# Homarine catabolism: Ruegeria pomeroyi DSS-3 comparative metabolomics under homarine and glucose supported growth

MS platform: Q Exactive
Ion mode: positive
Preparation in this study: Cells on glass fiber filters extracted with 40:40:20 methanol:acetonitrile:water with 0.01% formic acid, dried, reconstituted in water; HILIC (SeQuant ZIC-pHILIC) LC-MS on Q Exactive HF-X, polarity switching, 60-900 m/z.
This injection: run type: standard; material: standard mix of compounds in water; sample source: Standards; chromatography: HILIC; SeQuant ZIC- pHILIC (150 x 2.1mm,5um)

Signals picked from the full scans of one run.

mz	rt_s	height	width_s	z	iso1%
146.118	702	3.4e5	4	-	-
126.066	702	3.4e5	4	-	-
99.092	702	3.3e5	4	-	-
90.092	702	3.2e5	4	-	-
95.061	702	3.1e5	4	-	-
103.051	702	3.1e5	4	-	-
129.066	702	3.0e5	4	-	-
88.076	702	2.9e5	170	-	-
124.087	702	2.9e5	4	-	-
106.050	703	9.5e5	18	1	4
148.060	704	2.5e6	19	1	6
84.045	704	3.2e5	20	1	6
118.065	709	3.5e5	26	-	-
365.106	711	4.9e6	14	1	14
360.150	711	1.7e6	13	-	-
381.079	712	6.3e5	14	-	-
76.040	715	3.7e5	13	-	-
118.065	715	3.6e5	20	-	-
576.194	715	2.9e5	14	1	23
184.073	719	6.3e6	17	1	5
168.044	723	5.8e6	12	1	3
190.026	723	5.5e5	13	1	5
158.118	723	4.1e5	19	1	10
134.045	723	5.2e5	19	1	6
207.105	730	9.5e5	18	-	-
269.062	730	8.2e5	19	-	-
176.103	733	9.2e6	13	1	7
159.076	733	5.8e6	13	1	7
198.085	733	2.0e6	12	1	7
113.071	733	6.3e5	13	1	6
214.059	733	3.4e5	13	1	7
234.077	735	4.6e5	18	1	7
241.031	738	1.1e6	17	-	-
118.065	738	3.5e5	7	-	-
273.119	740	7.3e5	15	1	11
118.065	742	3.4e5	21	-	-
223.056	743	1.1e6	19	1	12
300.056	743	4.0e5	16	1	20
162.998	743	3.1e5	20	-	-
322.038	744	4.4e5	19	1	22
64.017	744	3.0e5	115	-	-
399.145	763	1.4e6	28	1	16
118.065	763	3.6e5	12	-	-
97.992	766	3.2e5	49	-	-
315.105	770	4.3e5	12	1	15
310.150	770	3.2e5	11	1	16
114.092	778	3.3e5	227	-	-
87.092	779	9.1e5	4	-	-
101.071	779	7.5e5	4	-	-
184.073	779	4.6e5	4	-	-
132.077	779	4.5e5	4	-	-
73.077	779	4.2e5	4	-	-
141.113	779	4.2e5	4	-	-
75.056	779	4.1e5	4	-	-
118.065	779	3.9e5	21	-	-
176.103	779	3.5e5	4	-	-
91.051	779	3.3e5	4	-	-
98.072	779	2.9e5	4	-	-
117.066	779	2.9e5	4	-	-
324.129	781	1.3e6	12	1	14
329.084	781	8.8e5	11	1	15
205.071	781	5.3e5	12	-	-
352.160	781	3.8e5	11	1	14
307.102	781	3.6e5	13	1	15
85.029	781	3.2e5	9	1	6
83.061	785	3.6e6	988	1	4
291.130	806	1.5e6	13	1	12
118.065	806	3.7e5	15	-	-
97.992	808	3.8e5	46	-	-
131.070	809	2.8e6	22	1	6
193.089	810	1.3e7	22	1	8
181.031	814	3.6e5	90	-	-
118.065	846	3.8e5	22	-	-
244.024	852	7.2e5	34	1	15
202.997	854	2.9e5	33	1	13
92.037	860	4.3e5	132	-	-
118.065	862	4.1e5	29	-	-
118.065	902	3.7e5	36	-	-
118.065	930	4.5e5	12	-	-
118.065	936	4.5e5	8	-	-
92.037	944	2.9e5	66	-	-
62.061	963	2.5e6	41	-	-
122.073	978	3.3e5	10	-	-
122.073	990	5.0e5	29	1	7
104.071	996	3.4e5	9	-	-
60.058	999	3.3e5	94	-	-
118.065	1005	3.7e5	22	-	-
104.071	1011	3.7e5	46	-	-
60.058	1011	3.3e5	6	-	-
60.058	1021	3.2e5	15	-	-
101.071	1028	3.4e5	6	-	-
118.065	1030	4.1e5	20	-	-
163.108	1033	4.2e5	34	-	-
133.097	1038	6.5e5	25	1	6
156.077	1040	5.0e5	252	-	-
116.071	1041	3.7e5	27	1	7
97.992	1045	6.5e5	235	-	-
118.065	1046	4.2e5	29	-	-
104.107	1054	4.3e7	26	-	-
105.111	1057	2.4e6	24	1	2
